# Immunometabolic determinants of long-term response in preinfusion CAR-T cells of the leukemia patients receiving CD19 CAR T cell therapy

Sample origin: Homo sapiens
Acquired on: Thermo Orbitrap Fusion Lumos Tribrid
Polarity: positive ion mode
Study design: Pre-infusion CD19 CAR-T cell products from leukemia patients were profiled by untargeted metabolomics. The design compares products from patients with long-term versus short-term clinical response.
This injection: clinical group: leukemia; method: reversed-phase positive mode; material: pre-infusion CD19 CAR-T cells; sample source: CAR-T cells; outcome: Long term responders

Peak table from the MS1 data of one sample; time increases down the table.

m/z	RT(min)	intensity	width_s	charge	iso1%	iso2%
264.1596	5.30	2.2e5	3	-	-	-
881.1109	5.30	2.2e5	3	-	-	-
881.0571	5.30	2.0e5	2	-	-	-
1057.5988	5.30	2.0e5	3	-	-	-
933.2362	5.30	2.0e5	4	-	-	-
1057.1302	5.30	1.9e5	3	3	144	-
1057.0631	5.30	1.8e5	3	3	168	-
881.1669	5.30	1.7e5	5	-	-	-
991.2492	5.31	5.7e5	4	-	-	-
881.2226	5.31	4.2e5	3	-	-	-
991.1855	5.31	3.7e5	3	-	-	-
932.9405	5.31	3.7e5	3	-	-	-
991.1240	5.31	3.6e5	3	-	-	-
933.1170	5.31	3.4e5	3	-	-	-
932.8818	5.31	2.5e5	3	-	-	-
592.3176	5.31	2.5e5	3	-	-	-
881.2771	5.31	2.3e5	4	-	-	-
1132.4234	5.31	2.3e5	3	2	80	-
1057.5322	5.31	1.7e5	2	-	-	-
991.4996	5.31	1.7e5	2	-	-	-
881.0002	5.31	1.7e5	4	3	103	-
991.3106	5.32	4.7e5	3	-	-	-
1057.1971	5.32	3.1e5	4	-	-	-
1132.5678	5.32	3.1e5	3	-	-	-
933.0586	5.32	2.8e5	5	-	-	-
1219.9193	5.32	2.4e5	3	-	-	-
991.0618	5.32	2.1e5	4	2	67	-
218.2114	5.33	9.7e5	4	1	14	-
652.4113	5.33	4.4e5	3	1	37	-
932.8235	5.33	2.1e5	5	-	-	-
122.0964	5.35	1.5e6	4	-	-	-
284.2068	5.35	7.8e5	3	1	13	-
125.9862	5.35	5.5e5	166	-	-	-
192.1020	5.36	1.5e6	5	1	11	-
123.0552	5.37	1.4e6	80	-	-	-
198.1278	5.38	1.8e5	3	-	-	-
636.3437	5.38	1.7e5	3	-	-	-
696.4374	5.39	2.2e5	3	-	-	-
357.2357	5.40	1.8e5	3	-	-	-
113.9636	5.42	5.2e5	2	-	-	-
122.0964	5.44	1.5e6	18	-	-	-
118.0862	5.44	1.4e6	17	-	-	-
131.1178	5.44	1.1e6	31	-	-	-
124.0869	5.45	2.5e5	7	-	-	-
379.2490	5.45	2.0e5	3	-	-	-
436.1751	5.46	2.5e5	3	-	-	-
118.0862	5.47	1.3e6	9	-	-	-
401.2621	5.50	1.7e5	3	2	56	-
271.1153	5.51	2.3e5	4	-	-	-
218.2115	5.54	2.9e5	4	-	-	-
124.0868	5.55	1.8e5	4	-	-	-
121.0841	5.58	1.4e6	2	1	8	-
209.1002	5.58	1.6e6	3	1	10	-
213.1134	5.58	6.7e5	3	1	14	-
253.0641	5.58	5.0e5	3	-	-	-
1087.0313	5.58	2.5e5	3	-	-	-
163.0946	5.58	2.0e5	3	-	-	-
1086.7808	5.59	2.0e5	3	2	93	-
445.2882	5.59	1.7e5	3	2	49	-
710.3469	5.60	1.8e5	2	2	82	-
225.1135	5.61	3.3e5	3	-	-	-
124.0869	5.62	2.2e5	9	-	-	-
329.1573	5.62	1.7e5	11	-	-	-
467.3014	5.64	1.9e5	3	2	43	-
188.0707	5.67	7.5e5	3	1	12	-
201.1023	5.67	6.3e5	3	1	19	-
159.0916	5.67	6.2e5	3	1	12	-
269.0897	5.67	4.8e5	3	-	-	-
291.0718	5.67	4.0e5	3	-	-	-
165.0910	5.67	2.8e5	5	-	-	-
130.0651	5.67	2.7e5	3	-	-	-
205.0971	5.67	2.3e5	3	1	18	-
109.0647	5.67	2.1e5	12	-	-	-
271.1519	5.67	1.8e5	4	-	-	-
229.0973	5.68	2.8e5	3	-	-	-
489.3146	5.68	1.8e5	3	-	-	-
111.0804	5.70	4.4e5	9	-	-	-
153.0910	5.70	3.9e5	14	1	12	-
171.1015	5.70	2.2e5	10	-	-	-
271.1153	5.73	2.7e5	3	-	-	-
211.1329	5.74	3.3e5	7	1	14	-
321.1310	5.77	2.8e5	5	1	22	-
218.2114	5.86	3.4e5	3	-	-	-
274.1650	5.88	2.0e5	4	-	-	-
1137.5020	5.88	1.8e5	2	-	-	-
962.5036	5.88	1.7e5	2	-	-	-
131.1178	5.93	8.7e5	10	-	-	-
329.1573	5.97	1.8e5	8	-	-	-
185.1150	5.98	1.2e6	3	-	-	-
107.0702	5.98	2.6e5	3	-	-	-
219.0570	5.98	1.7e5	4	-	-	-
1293.9939	5.99	1.8e5	4	-	-	-
144.1747	5.99	1.7e5	3	-	-	-
1121.3310	6.00	2.6e5	2	-	-	-
1201.4264	6.01	2.3e5	6	-	-	-
227.1279	6.01	1.9e5	4	-	-	-
244.1543	6.02	1.7e5	7	-	-	-
1121.1940	6.06	1.9e5	7	3	112	-
131.1175	6.07	8.1e5	11	-	-	-
244.2271	6.07	2.7e5	3	-	-	-
1201.5671	6.07	2.0e5	3	-	-	-
1292.3770	6.08	8.3e5	3	-	-	-
1292.8421	6.08	6.8e5	3	-	-	-
1050.5616	6.08	6.1e5	3	-	-	-
1050.3120	6.08	5.8e5	3	1	35	-
1050.2490	6.08	5.7e5	2	1	30	-
178.2849	6.08	5.5e5	3	-	-	-
1050.1841	6.08	4.1e5	4	2	77	-
1292.0710	6.08	2.7e5	2	1	102	-
1119.9955	6.08	2.5e5	6	-	-	-
1119.7282	6.08	2.3e5	2	3	260	-
198.1486	6.08	2.2e5	3	-	-	-
1201.7071	6.08	1.9e5	4	-	-	-
1120.2613	6.09	1.2e6	3	1	16	-
1120.1951	6.09	1.2e6	2	-	-	-
1200.2080	6.09	1.2e6	3	1	11	-
1200.4235	6.09	1.2e6	2	-	-	-
1120.3278	6.09	1.1e6	4	-	-	-
1200.2791	6.09	1.1e6	3	1	17	-
1292.4528	6.09	9.8e5	4	-	-	-
1120.1257	6.09	9.1e5	4	3	104	-
1200.1382	6.09	8.2e5	3	-	-	-
1292.6079	6.09	8.1e5	3	-	-	-
1120.5315	6.09	7.3e5	3	-	-	-
1199.9936	6.09	7.2e5	2	2	113	-
1292.5298	6.09	6.6e5	3	-	-	-
1292.7634	6.09	5.9e5	2	-	-	-
1200.0635	6.09	5.8e5	3	2	106	-
1400.2398	6.09	5.7e5	4	-	-	-
1050.4956	6.09	5.6e5	3	1	34	-
1400.4096	6.09	5.4e5	3	-	-	-
1050.4332	6.09	5.3e5	4	-	-	-
1050.3706	6.09	5.2e5	4	-	-	-
1120.6641	6.09	4.4e5	3	-	-	-
1400.3227	6.09	4.0e5	4	-	-	-
1199.9219	6.09	3.8e5	3	-	-	-
1292.9159	6.09	3.7e5	3	1	43	-
1200.6362	6.09	3.3e5	4	-	-	-
1050.7487	6.09	3.2e5	3	-	-	-
988.6433	6.09	2.6e5	3	-	-	-
1120.8652	6.09	2.5e5	4	-	-	-
1399.8244	6.09	2.1e5	4	3	231	-
988.5831	6.09	1.9e5	3	-	-	-
1119.9225	6.09	1.7e5	4	-	-	-
1400.0726	6.10	7.9e5	3	-	-	-
1200.3479	6.10	6.9e5	4	1	17	-
1292.6841	6.10	5.7e5	4	-	-	-
1292.2976	6.10	4.2e5	4	-	-	-
1292.2199	6.10	3.6e5	4	-	-	-
988.4655	6.10	3.4e5	2	-	-	-
1400.5729	6.10	2.4e5	3	-	-	-
253.1433	6.10	2.4e5	4	-	-	-
988.5240	6.10	1.8e5	6	-	-	-
1120.5935	6.10	5.4e5	5	1	26	-
988.6981	6.10	3.8e5	3	-	-	-
203.2127	6.10	3.4e5	3	-	-	-
184.2046	6.11	8.4e5	3	-	-	-
1050.1167	6.11	4.0e5	4	2	106	-
146.1528	6.11	3.2e5	3	-	-	-
941.8185	6.12	1.7e5	3	-	-	-
337.1803	6.13	3.0e5	3	-	-	-
169.0855	6.16	5.2e5	5	-	-	-
246.1333	6.16	3.8e5	4	-	-	-
229.1068	6.16	2.6e5	4	-	-	-
239.1259	6.21	2.4e5	4	-	-	-
183.0780	6.21	2.4e5	3	-	-	-
313.1806	6.23	2.6e5	30	-	-	-
131.1178	6.25	8.1e5	4	-	-	-
233.0786	6.26	1.7e5	3	-	-	-
295.1518	6.27	4.3e5	5	-	-	-
1121.9316	6.28	2.7e5	4	-	-	-
1122.2645	6.28	2.1e5	3	-	-	-
1010.0411	6.29	2.5e5	3	-	-	-
1122.0444	6.29	2.3e5	4	-	-	-
918.2192	6.29	2.3e5	4	-	-	-
918.1279	6.29	1.9e5	3	-	-	-
1009.8398	6.30	2.5e5	6	2	62	-
1009.9398	6.30	1.9e5	4	-	-	-
893.4685	6.30	1.7e5	3	3	110	-
766.1175	6.31	2.0e5	2	-	-	-
766.2609	6.31	1.9e5	3	-	-	-
766.4048	6.31	1.7e5	3	-	-	-
893.3012	6.31	1.7e5	3	3	116	-
171.1491	6.31	4.1e5	7	-	-	-
765.9746	6.31	1.8e5	3	-	-	-
131.1178	6.33	7.2e5	4	-	-	-
118.0861	6.36	1.5e6	46	-	-	-
318.1913	6.40	2.8e5	8	-	-	-
253.1618	6.40	6.6e5	36	1	14	-
311.1650	6.41	9.8e5	37	1	17	-
1030.1692	6.41	2.3e5	3	3	173	-
271.1724	6.42	1.2e6	43	-	-	-
327.1781	6.45	2.9e5	3	-	-	-
272.1756	6.46	1.8e5	33	-	-	-
212.1645	6.48	4.6e5	3	-	-	-
230.1752	6.48	2.2e5	3	-	-	-
237.1101	6.48	1.9e5	4	-	-	-
252.1571	6.49	2.5e5	3	-	-	-
131.1178	6.50	7.6e5	12	-	-	-
1319.5115	6.51	3.6e5	2	2	80	-
1319.8463	6.51	3.1e5	3	-	-	-
1319.3444	6.51	1.9e5	4	3	188	-
1222.3398	6.55	1.7e5	3	-	-	-
309.1495	6.62	5.4e5	34	-	-	-
122.0964	6.63	1.4e6	9	-	-	-
288.1807	6.63	2.0e5	8	-	-	-
283.1726	6.67	1.8e5	42	-	-	-
167.0127	6.68	3.5e5	190	-	-	-
262.2378	6.68	3.3e5	3	-	-	-
118.0862	6.69	1.3e6	20	-	-	-
123.0553	6.70	1.0e6	27	-	-	-
136.0215	6.71	1.8e5	9	-	-	-
311.1467	6.72	3.9e5	9	1	18	-
251.1463	6.72	5.8e5	33	-	-	-
155.1067	6.75	6.0e5	4	1	9	-
109.1011	6.75	1.6e5	18	-	-	-
131.1178	6.78	7.4e5	12	-	-	-
295.1519	6.78	2.0e5	5	-	-	-
327.1964	6.79	3.6e5	21	-	-	-
334.1862	6.86	2.7e5	6	-	-	-
266.1728	6.87	1.2e6	3	1	17	-
244.1908	6.87	1.1e6	3	1	14	-
137.0960	6.87	3.3e5	27	-	-	-
198.1852	6.87	3.1e5	3	-	-	-
180.1748	6.87	2.0e5	3	-	-	-
339.1414	6.87	1.7e5	9	-	-	-
195.1380	6.88	1.2e6	5	1	12	-
230.1752	6.88	3.1e5	4	-	-	-
327.1600	6.89	3.9e5	39	-	-	-
213.1485	6.89	3.2e5	9	-	-	-
257.0574	6.93	9.8e5	3	1	10	-
279.0393	6.93	5.8e5	3	1	12	-
274.0839	6.93	3.7e5	3	-	-	-
159.0804	6.93	3.6e5	3	-	-	-
131.1178	6.94	6.4e5	5	-	-	-
299.1103	6.94	1.7e5	3	-	-	-
344.2122	6.97	3.5e5	3	-	-	-
415.2019	6.97	1.8e5	3	-	-	-
341.1938	6.99	3.0e5	3	-	-	-
214.1802	7.00	1.7e5	5	-	-	-
253.1049	7.01	1.8e5	3	-	-	-
131.1178	7.03	6.3e5	6	-	-	-
181.1224	7.03	1.7e5	86	-	-	-
284.9613	7.06	3.0e5	3	-	-	-
122.0964	7.07	1.5e6	33	-	-	-
327.1416	7.07	4.0e5	6	1	21	-
339.1964	7.07	3.8e5	41	1	22	-
322.1864	7.07	2.8e5	3	-	-	-
286.9583	7.07	2.5e5	3	-	-	-
123.0804	7.08	6.9e5	8	1	9	-
200.2373	7.10	4.2e5	4	-	-	-
513.2671	7.12	3.5e5	3	-	-	-
369.1885	7.12	2.1e5	8	-	-	-
508.3117	7.12	1.9e5	3	-	-	-
213.1305	7.13	2.4e5	31	-	-	-
131.1178	7.14	6.2e5	11	-	-	-
329.2144	7.15	7.1e5	30	1	21	-
383.1746	7.15	2.9e5	3	1	28	-
214.2529	7.16	6.5e5	5	1	14	-
302.1964	7.17	2.5e5	6	-	-	-
1049.0748	7.19	8.1e5	3	2	75	-
1048.8240	7.19	7.4e5	4	2	107	-
123.0804	7.19	4.3e5	48	-	-	-
261.1098	7.19	3.9e5	3	1	18	-
1048.5731	7.19	3.2e5	3	-	-	-
123.0553	7.20	9.7e5	21	-	-	-
200.2373	7.20	7.0e5	3	1	12	-
227.1279	7.20	3.6e5	4	1	15	-
358.2279	7.21	1.1e6	3	1	30	-
385.1834	7.21	2.2e5	7	1	22	-
318.3005	7.22	2.4e5	3	-	-	-
301.2852	7.22	2.3e5	3	-	-	-
311.1461	7.23	2.4e5	6	-	-	-
500.3796	7.27	1.9e5	5	-	-	-
288.2534	7.29	1.7e5	3	-	-	-
272.2584	7.30	4.1e5	3	-	-	-
254.2480	7.30	1.7e5	3	-	-	-
200.2373	7.33	6.2e5	3	1	13	-
537.1663	7.33	3.3e5	265	-	-	-
118.0862	7.34	1.6e6	76	-	-	-
122.0964	7.35	1.5e6	8	-	-	-
131.1178	7.35	5.4e5	6	1	10	-
288.2898	7.35	5.1e5	3	1	19	-
242.2844	7.35	1.8e5	3	-	-	-
297.1859	7.37	1.2e6	33	1	16	-
192.1384	7.37	2.1e5	3	-	-	-
259.1899	7.39	2.2e5	21	-	-	-
372.2435	7.41	1.4e6	3	1	25	-
250.1779	7.41	7.9e5	5	-	-	-
214.2529	7.41	4.2e5	4	-	-	-
211.1693	7.41	1.8e5	7	-	-	-
258.1963	7.42	7.9e5	28	1	9	-
527.2829	7.42	2.3e5	3	-	-	-
123.0552	7.44	9.2e5	7	-	-	-
288.2898	7.44	6.4e5	3	1	19	-
122.0964	7.45	1.5e6	13	-	-	-
299.2039	7.47	1.5e6	30	-	-	-
230.2480	7.47	5.8e5	3	1	14	-
343.1882	7.47	5.6e5	3	-	-	-
269.2111	7.47	5.4e5	7	1	16	-
309.2041	7.47	4.3e5	7	1	20	-
251.2007	7.47	2.9e5	6	-	-	-
116.0525	7.48	9.2e5	39	-	-	-
241.1085	7.48	5.4e5	3	1	19	-
227.1463	7.48	4.2e5	32	-	-	-
321.1859	7.48	3.9e5	37	-	-	-
527.2829	7.49	7.1e5	3	1	30	-
522.3275	7.49	4.7e5	3	1	29	-
343.2956	7.50	4.3e5	3	1	18	-
300.2068	7.50	2.6e5	24	-	-	-
399.2356	7.50	2.3e5	4	-	-	-
113.9636	7.52	5.4e5	19	-	-	-
240.2323	7.52	2.4e5	3	-	-	-
111.0201	7.54	4.7e5	20	-	-	-
318.1913	7.54	2.2e5	4	-	-	-
263.1826	7.55	9.9e5	38	1	17	-
223.0638	7.55	6.2e5	4	-	-	-
225.1963	7.55	4.0e5	3	-	-	-
255.1610	7.56	2.0e5	11	-	-	-
253.1799	7.58	2.6e5	5	-	-	-
113.9636	7.59	6.5e5	4	-	-	-
225.1486	7.59	2.8e5	3	-	-	-
456.2437	7.59	2.2e5	3	-	-	-
237.1671	7.60	3.6e5	41	-	-	-
346.2226	7.60	2.1e5	7	-	-	-
288.2535	7.60	1.9e5	3	-	-	-
283.1901	7.60	1.7e5	17	-	-	-
163.1480	7.62	2.6e5	43	-	-	-
139.9878	7.62	5.9e5	15	-	-	-
309.1859	7.64	5.3e5	30	-	-	-
257.1744	7.64	5.0e5	33	-	-	-
178.2848	7.64	3.1e5	2	-	-	-
111.0201	7.65	4.9e5	4	-	-	-
530.2345	7.65	1.8e5	2	-	-	-
302.3056	7.67	1.2e6	3	1	17	-
432.2383	7.68	7.3e5	3	1	31	-
267.1227	7.68	4.7e5	3	1	16	-
105.0698	7.68	4.4e5	3	-	-	-
445.2338	7.68	3.7e5	3	-	-	-
172.1695	7.68	3.4e5	3	-	-	-
425.1365	7.68	3.0e5	3	-	-	-
121.0647	7.68	2.9e5	3	-	-	-
460.2698	7.68	2.7e5	3	-	-	-
418.2229	7.68	1.8e5	3	-	-	-
178.2822	7.68	1.7e5	4	-	-	-
281.1021	7.68	1.6e5	3	-	-	-
251.1827	7.69	9.0e5	31	-	-	-
258.2792	7.69	2.5e5	3	-	-	-
411.2721	7.69	2.0e5	4	-	-	-
122.0964	7.70	1.5e6	9	-	-	-
116.0525	7.70	7.8e5	8	-	-	-
139.9878	7.70	6.4e5	4	-	-	-
318.3005	7.71	1.7e5	3	-	-	-
415.2118	7.72	9.0e5	3	1	25	-
437.1938	7.72	5.6e5	3	1	27	-
270.1963	7.72	4.8e5	28	-	-	-
123.0552	7.72	7.9e5	3	-	-	-
111.0201	7.72	6.2e5	4	-	-	-
470.2593	7.73	1.1e6	3	1	31	-
265.1041	7.73	3.0e5	3	-	-	-
113.9636	7.74	9.4e5	10	-	-	-
267.1956	7.75	4.8e5	8	-	-	-
269.2110	7.75	2.3e5	5	-	-	-
226.1228	7.76	8.7e5	3	-	-	-
307.1885	7.76	2.9e5	13	1	16	-
139.9878	7.77	6.7e5	4	-	-	-
273.1881	7.77	5.9e5	40	-	-	-
178.2844	7.78	3.6e5	2	-	-	-
541.2988	7.79	5.3e5	3	1	26	-
272.2584	7.79	3.3e5	4	-	-	-
708.4168	7.79	2.3e5	3	1	46	-
181.1588	7.79	2.2e5	75	-	-	-
713.3724	7.79	2.0e5	3	-	-	-
620.3643	7.79	1.8e5	3	-	-	-
113.9635	7.80	1.2e6	2	-	-	-
149.0234	7.80	5.5e5	4	-	-	-
177.0547	7.80	3.3e5	4	-	-	-
111.0201	7.81	7.5e5	4	-	-	-
316.3212	7.81	6.6e5	3	1	19	-
124.0523	7.81	1.0e6	13	-	-	-
123.0552	7.81	8.2e5	8	-	-	-
139.9878	7.81	7.6e5	4	-	-	-
116.0525	7.82	7.2e5	10	-	-	-
313.1810	7.82	3.0e5	32	-	-	-
122.0964	7.83	1.5e6	17	-	-	-
282.2792	7.83	1.2e6	3	1	24	-
300.2899	7.83	6.9e5	2	1	18	-
378.2121	7.83	1.8e5	7	-	-	-
144.9822	7.84	6.8e5	24	-	-	-
178.2833	7.84	4.7e5	6	-	-	-
830.6847	7.84	1.8e5	28	-	-	-
349.1990	7.84	1.7e5	3	-	-	-
421.3174	7.86	1.7e6	2	1	22	-
768.5388	7.86	8.0e5	2	1	50	-
419.3018	7.86	7.8e5	3	1	26	-
437.1936	7.86	5.3e5	2	1	22	-
434.3127	7.86	5.1e5	2	-	-	-
432.2381	7.86	3.8e5	3	-	-	-
614.6435	7.86	3.6e5	29	-	-	-
292.2020	7.86	3.6e5	2	-	-	-
